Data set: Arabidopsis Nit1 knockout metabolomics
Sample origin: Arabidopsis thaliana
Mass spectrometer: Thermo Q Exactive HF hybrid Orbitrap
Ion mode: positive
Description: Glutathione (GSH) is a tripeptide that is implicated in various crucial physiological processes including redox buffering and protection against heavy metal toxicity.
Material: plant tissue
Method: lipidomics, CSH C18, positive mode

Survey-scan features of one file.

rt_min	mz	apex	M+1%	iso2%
0.07	163.1329	1.4e6	-	-
0.23	163.1330	1.4e6	-	-
0.28	163.1330	1.3e6	-	-
0.32	214.1019	9.5e5	-	-
0.37	202.1260	3.5e6	-	-
0.37	380.0796	8.7e5	-	-
0.38	198.0973	2.7e6	-	-
0.38	258.1102	2.6e6	-	-
0.38	196.0462	2.4e6	-	-
0.38	400.1460	2.3e6	-	-
0.38	236.1678	2.0e6	10	-
0.38	511.1448	2.0e6	-	-
0.38	160.0757	1.9e6	-	-
0.38	228.1077	1.6e6	-	-
0.38	237.0693	1.6e6	-	-
0.38	238.0929	1.3e6	-	-
0.38	325.1133	1.3e6	-	-
0.38	259.1476	9.1e5	-	-
0.38	127.0390	7.3e5	-	-
0.38	214.0740	4.5e5	-	-
0.38	342.1043	3.7e5	-	-
0.38	194.1212	3.4e5	-	-
0.39	149.0235	3.9e6	8	-
0.39	268.1042	3.8e6	-	-
0.39	633.1215	3.7e6	35	-
0.39	332.1343	3.7e6	-	-
0.39	249.0374	3.0e6	-	-
0.39	282.1549	2.8e6	-	-
0.39	337.0897	2.7e6	-	-
0.39	373.1283	2.4e6	-	-
0.39	194.0846	2.3e6	-	-
0.39	570.2188	2.1e6	24	-
0.39	287.0550	1.8e6	-	-
0.39	158.0813	1.8e6	-	-
0.39	326.1269	1.4e6	-	-
0.39	224.0768	1.4e6	-	-
0.39	162.0550	1.3e6	-	-
0.39	299.1163	1.3e6	-	-
0.39	535.1809	1.2e6	-	-
0.39	124.0395	1.2e6	-	-
0.39	355.1178	1.1e6	-	-
0.39	175.0391	1.0e6	-	-
0.39	552.2084	9.3e5	-	-
0.39	138.0551	9.0e5	-	-
0.39	137.0599	8.5e5	-	-
0.39	387.1289	8.4e5	-	-
0.39	561.1598	8.2e5	-	-
0.39	305.1344	8.1e5	-	-
0.39	159.0765	8.1e5	-	-
0.39	341.0873	7.9e5	-	-
0.39	398.1670	7.8e5	-	-
0.39	346.1500	7.6e5	-	-
0.39	236.1138	7.2e5	-	-
0.39	320.1344	6.9e5	-	-
0.39	779.1797	6.9e5	-	-
0.39	318.1550	6.2e5	-	-
0.39	162.0761	6.0e5	-	-
0.39	422.1664	5.9e5	-	-
0.39	286.0924	5.4e5	-	-
0.39	340.0786	5.0e5	-	-
0.39	532.0739	4.8e5	-	-
0.39	164.0740	4.6e5	-	-
0.39	177.0660	3.8e5	-	-
0.39	342.1763	3.2e5	-	-
0.39	409.1109	3.5e6	-	-
0.39	829.2326	2.9e6	-	-
0.39	302.1349	1.9e6	-	-
0.39	610.2134	1.5e6	-	-
0.39	808.3035	1.4e6	42	-
0.39	146.0602	1.3e6	-	-
0.39	487.1927	1.2e6	-	-
0.39	601.1528	8.9e5	-	-
0.39	363.0687	8.8e5	-	-
0.39	540.2446	8.4e5	-	-
0.39	298.0973	8.2e5	-	-
0.39	373.0799	7.6e5	-	-
0.39	337.0720	7.5e5	-	-
0.39	538.2293	6.6e5	-	-
0.39	508.1225	6.6e5	-	-
0.39	428.0874	4.9e5	-	-
0.39	615.1691	4.9e5	-	-
0.39	141.0660	4.3e5	-	-
0.39	136.0620	4.0e5	-	-
0.40	341.8181	1.9e6	-	-
0.40	121.0650	1.8e6	11	-
0.40	126.9990	1.6e6	-	-
0.40	145.0096	1.4e6	-	-
0.40	187.0569	1.0e6	-	-
0.40	138.0915	9.4e5	-	-
0.40	186.0363	9.2e5	-	-
0.40	242.8646	8.2e5	-	-
0.40	150.1127	4.2e5	-	-
0.40	526.0365	3.8e5	-	-
0.40	125.0711	3.4e5	-	-
0.41	240.8664	3.8e6	-	-
0.41	223.8762	3.7e6	-	-
0.41	170.0664	3.2e6	-	-
0.41	416.9988	2.4e6	17	-
0.41	254.1614	1.7e6	-	-
0.41	141.9130	1.7e6	-	-
0.41	122.9246	1.3e6	-	-
0.41	145.1449	1.2e6	-	-
0.41	234.1255	1.2e6	-	-
0.41	238.9029	1.2e6	-	-
0.41	192.1420	1.2e6	-	-
0.41	173.1399	1.1e6	-	-
0.41	150.0776	1.1e6	-	-
0.41	307.1768	9.4e5	-	-
0.41	364.0830	7.7e5	-	-
0.41	201.0889	7.4e5	-	-
0.41	351.1059	7.2e5	-	-
0.41	401.0249	6.0e5	-	-
0.41	291.1816	4.4e5	-	-
0.41	160.1081	4.3e5	-	-
0.41	171.0667	3.8e5	-	-
0.41	241.9992	3.7e5	-	-
0.41	236.1407	3.5e5	-	-
0.41	206.8861	2.6e6	-	-
0.41	252.8826	1.3e6	-	-
0.41	156.0422	1.0e6	-	-
0.41	132.1264	8.7e5	-	-
0.41	188.1758	8.6e5	-	-
0.41	152.0360	8.2e5	-	-
0.41	132.1020	7.1e5	-	-
0.41	189.1600	6.9e5	-	-
0.41	393.1349	6.6e5	-	-
0.41	241.1548	5.5e5	-	-
0.41	172.0639	5.1e5	-	-
0.41	202.0300	4.7e5	-	-
0.41	169.0460	4.5e5	-	-
0.41	381.0409	3.8e5	-	-
0.41	395.1321	3.7e5	-	-
0.41	265.0157	3.3e5	-	-
0.42	166.0864	2.6e6	10	-
0.42	189.0526	1.3e6	-	-
0.42	233.0792	1.3e6	-	-
0.42	139.0504	1.2e6	-	-
0.42	220.1183	1.1e6	-	-
0.42	335.1106	8.1e5	-	-
0.42	184.0033	7.2e5	-	-
0.42	148.1141	4.9e5	-	-
0.42	121.0398	4.7e5	-	-
0.42	218.0251	3.8e5	-	-
0.42	168.9212	3.3e5	-	-
0.43	245.0060	2.4e6	-	-
0.43	229.0377	1.1e6	-	-
0.43	263.0166	1.1e6	-	-
0.43	195.1231	1.0e6	-	-
0.43	142.9766	7.6e5	-	-
0.43	170.0812	6.2e5	-	-
0.43	129.0370	5.5e5	-	-
0.43	147.0475	4.0e5	-	-
0.44	277.0324	3.4e6	-	-
0.44	167.0130	2.5e6	-	-
0.44	200.0739	1.3e6	-	-
0.44	186.0441	6.1e5	-	-
0.44	305.1001	6.0e5	-	-
0.44	275.0431	5.1e5	-	-
0.44	145.0174	5.1e5	-	-
0.44	143.9970	4.6e5	-	-
0.44	239.1492	3.4e5	-	-
0.44	323.0532	5.2e5	-	-
0.44	173.0576	4.1e5	-	-
0.45	409.1627	3.0e6	21	-
0.45	319.1155	2.1e6	14	-
0.45	344.0535	2.1e6	-	-
0.45	259.0483	1.7e6	-	-
0.45	146.0603	1.7e6	13	-
0.45	323.0895	1.6e6	-	-
0.45	389.1577	1.1e6	14	-
0.45	387.1421	7.9e5	-	-
0.45	191.0817	7.5e5	-	-
0.45	437.1212	6.1e5	-	-
0.45	432.1868	5.7e5	43	-
0.45	317.1010	4.9e5	-	-
0.45	210.0894	4.7e5	-	-
0.45	427.1371	4.5e5	-	-
0.45	568.3250	4.3e5	-	-
0.45	180.0690	4.2e5	-	-
0.45	593.1855	4.1e5	-	-
0.45	385.1263	4.1e5	-	-
0.45	326.2179	3.9e5	-	-
0.45	213.0907	3.5e5	-	-
0.45	561.1590	3.4e5	-	-
0.45	150.0552	3.4e5	-	-
0.45	355.1161	3.3e5	-	-
0.45	271.0945	3.2e5	-	-
0.45	362.1005	3.1e5	-	-
0.46	335.1604	3.5e6	14	-
0.46	464.2131	2.9e6	21	-
0.46	133.0761	2.3e6	-	-
0.46	221.0923	2.1e6	-	-
0.46	517.2035	2.1e6	26	-
0.46	172.1333	2.1e6	11	-
0.46	404.2282	2.0e6	21	-
0.46	188.1106	1.8e6	-	-
0.46	610.2136	1.7e6	31	-
0.46	829.2329	1.7e6	-	-
0.46	409.1837	1.5e6	22	-
0.46	561.3058	1.5e6	-	-
0.46	504.2808	1.4e6	30	-
0.46	239.0916	1.3e6	-	-
0.46	302.1601	1.3e6	-	-
0.46	191.1432	1.2e6	-	-
0.46	387.2017	1.1e6	24	-
0.46	432.2594	1.1e6	-	-
0.46	542.2369	1.1e6	-	-
0.46	439.1370	1.1e6	16	-
0.46	371.1469	1.1e6	-	-
0.46	209.1175	1.0e6	-	-
0.46	209.1539	1.0e6	-	-
0.46	808.3036	1.0e6	-	-
0.46	543.3145	9.7e5	-	-
0.46	225.1487	9.6e5	-	-
0.46	371.2067	9.5e5	-	-
0.46	404.1917	9.2e5	-	-
0.46	538.1328	9.0e5	-	-
0.46	373.1161	8.9e5	-	-
0.46	503.3217	8.9e5	-	-
0.46	298.0971	8.8e5	-	-
0.46	182.0814	8.2e5	-	-
0.46	638.2449	8.2e5	-	-
0.46	557.2736	8.0e5	-	-
0.46	323.2585	7.9e5	-	-
0.46	133.1013	7.9e5	-	-
0.46	285.1101	7.6e5	-	-
0.46	406.2078	7.3e5	-	-
0.46	164.0707	7.2e5	-	-
0.46	137.0963	7.1e5	-	-
0.46	575.2835	6.9e5	-	-
0.46	365.1712	6.6e5	-	-
0.46	416.2644	6.5e5	-	-
0.46	633.1456	6.5e5	-	-
0.46	183.1018	6.3e5	-	-
0.46	566.3095	6.3e5	-	-
0.46	170.1177	6.2e5	-	-
0.46	180.1021	6.1e5	-	-
0.46	323.1242	5.8e5	-	-
0.46	321.1448	5.7e5	-	-
0.46	237.1114	5.6e5	-	-
0.46	423.1417	5.6e5	-	-
0.46	305.2475	5.2e5	-	-
0.46	351.1554	5.1e5	-	-
0.46	418.2076	5.1e5	-	-
0.46	192.0656	5.0e5	-	-
0.46	427.1739	4.9e5	-	-
0.46	298.1864	4.9e5	-	-
0.46	257.1024	4.9e5	-	-
0.46	291.1739	4.8e5	-	-
0.46	135.1170	4.5e5	-	-
0.46	205.0974	4.5e5	-	-
0.46	350.2178	4.5e5	-	-
0.46	306.0973	4.4e5	-	-
0.46	189.1275	4.3e5	-	-
0.46	345.1314	4.3e5	-	-
0.46	333.1316	4.2e5	-	-
0.46	577.1826	4.2e5	-	-
0.46	535.1812	4.2e5	-	-
0.46	219.1129	4.2e5	-	-
0.46	398.1670	4.0e5	-	-
0.46	358.1498	3.9e5	-	-
0.46	455.1682	3.9e5	-	-
0.46	245.1384	3.8e5	-	-
0.46	149.0963	3.8e5	-	-
0.46	415.2460	3.7e5	-	-
0.46	357.1314	3.7e5	-	-
0.46	353.1350	3.7e5	-	-
0.46	380.1919	3.7e5	-	-
0.46	299.0894	3.6e5	-	-
0.46	235.1080	3.6e5	-	-
0.46	379.0962	3.6e5	-	-
0.46	163.1119	3.6e5	-	-
0.46	303.1340	3.5e5	-	-
0.46	188.1282	3.5e5	-	-
0.46	813.2581	3.4e5	-	-
0.46	267.1228	3.3e5	-	-
0.46	265.0840	3.3e5	-	-
0.46	151.1119	3.3e5	-	-
0.46	388.1609	3.3e5	-	-
0.46	342.2278	3.2e5	-	-
0.46	215.1278	3.2e5	-	-
0.46	164.0200	2.0e6	-	-
0.46	235.1807	1.8e6	-	-
0.46	374.0640	1.1e6	-	-
0.46	336.1081	8.5e5	-	-
0.46	231.1227	7.4e5	-	-
0.46	438.2338	7.2e5	-	-
0.46	198.1491	6.3e5	-	-
0.46	186.1491	5.9e5	-	-
0.46	201.1422	5.6e5	-	-
0.46	381.1662	4.8e5	-	-
0.46	241.1436	4.4e5	-	-
0.46	264.1808	4.2e5	-	-
0.46	253.1436	3.6e5	-	-
0.46	242.1390	3.5e5	-	-
0.46	368.2287	3.5e5	-	-
0.46	225.1123	3.5e5	-	-
0.46	244.1546	3.3e5	-	-
0.46	169.1225	3.3e5	-	-
0.47	223.0935	3.9e6	-	-
0.47	286.1652	3.1e6	15	-
0.47	279.0633	3.0e6	13	-
0.47	179.0349	1.1e6	-	-
0.47	215.9916	9.9e5	-	-
0.47	298.1651	4.8e5	-	-
0.47	272.1497	4.4e5	-	-
0.47	167.1069	3.9e5	-	-
0.47	596.3561	3.4e5	-	-
0.47	216.1598	3.4e5	-	-
0.47	284.1496	3.3e5	-	-
0.48	203.1215	2.1e6	-	-
0.48	149.1175	1.1e6	-	-
0.48	206.0815	8.1e5	-	-
0.48	236.0921	7.5e5	-	-
0.48	218.1212	5.4e5	-	-
0.48	212.0922	3.5e5	-	-
0.48	299.1260	3.4e5	-	-
0.48	243.1594	3.3e5	-	-
0.48	251.1280	3.3e5	-	-
0.48	308.2075	3.2e5	-	-
0.48	239.1281	3.6e6	14	-
0.48	242.1754	2.6e6	-	-
0.48	284.1860	1.8e6	-	-
0.48	236.1132	1.8e6	-	-
0.48	256.1547	1.6e6	-	-
0.48	277.0840	1.3e6	-	-
0.48	217.1073	1.3e6	-	-
0.48	212.1650	1.1e6	-	-
0.48	230.1755	9.4e5	-	-
0.48	179.1069	9.3e5	-	-
0.48	251.1856	6.0e5	-	-
0.48	266.1248	5.8e5	-	-
0.48	235.0734	5.8e5	-	-
0.48	443.1683	5.6e5	-	-
0.48	159.0654	5.6e5	-	-
0.48	300.1810	4.6e5	-	-
0.48	312.1810	4.3e5	-	-
0.48	234.1339	4.0e5	-	-
0.48	282.1703	3.6e5	-	-
0.48	314.1965	3.1e5	-	-
0.48	328.1760	3.1e5	-	-
0.49	209.2016	2.8e6	-	-
0.49	200.1648	1.9e6	12	-
0.49	152.0708	7.5e5	-	-
0.49	180.0658	5.6e5	-	-
0.49	270.1704	4.8e5	-	-
0.49	144.9824	4.7e5	-	-
0.49	265.1436	3.8e5	-	-
0.49	268.1549	3.6e5	-	-
0.50	216.1960	2.1e6	-	-
0.50	181.1225	1.3e6	11	-
0.50	327.1209	5.2e5	-	-
0.50	168.1022	5.1e5	-	-
0.50	306.1914	5.0e5	-	-
0.50	326.1966	3.2e5	-	-
0.51	289.2488	1.5e6	-	-
0.51	207.1594	1.4e6	-	-
0.51	206.0672	8.5e5	-	-
0.51	224.1859	4.8e5	-	-
0.51	183.0783	4.8e5	-	-
0.51	282.1471	4.0e5	-	-
0.51	273.1852	3.2e5	-	-
0.51	313.1416	3.1e5	-	-
0.51	163.1330	3.3e6	10	-
0.51	246.1703	1.0e6	-	-
0.51	229.1438	8.4e5	-	-
0.51	214.1798	6.9e5	23	-
0.51	154.1228	6.2e5	-	-
0.51	211.1334	5.8e5	-	-
0.51	180.1597	4.4e5	-	-
0.51	274.2017	3.8e5	-	-
0.52	227.1280	1.6e6	18	-
0.52	195.1019	9.2e5	-	-
0.52	237.1488	6.6e5	14	-
0.52	681.4010	5.4e5	48	-
0.52	232.9285	3.3e5	-	-
0.53	230.2118	9.5e5	-	-
0.53	649.4111	3.7e5	32	-
0.53	257.1289	3.1e5	-	-
0.54	158.0966	3.6e6	10	-
0.54	225.1963	6.5e5	-	-
0.54	223.1332	5.6e5	-	-
0.54	130.0653	3.9e5	-	-
0.54	336.2020	3.2e5	-	-
0.54	665.4058	3.8e6	44	9
0.55	256.1699	6.6e5	-	-
0.55	214.9174	6.3e5	-	-
0.56	273.2540	3.7e6	15	-
0.56	266.1521	2.6e6	14	6
0.56	292.2638	8.9e5	-	-
0.56	211.1697	7.7e5	16	-
0.56	193.1590	7.1e5	15	-
0.56	257.1683	4.4e5	-	-
0.56	282.9052	3.8e5	-	-
0.57	187.1266	2.8e6	10	1
0.57	250.1781	2.4e6	13	-
0.57	173.1651	8.7e5	-	-
0.57	407.2585	6.6e5	30	-
0.57	190.1264	5.0e5	-	-
0.57	175.1484	4.1e5	-	-
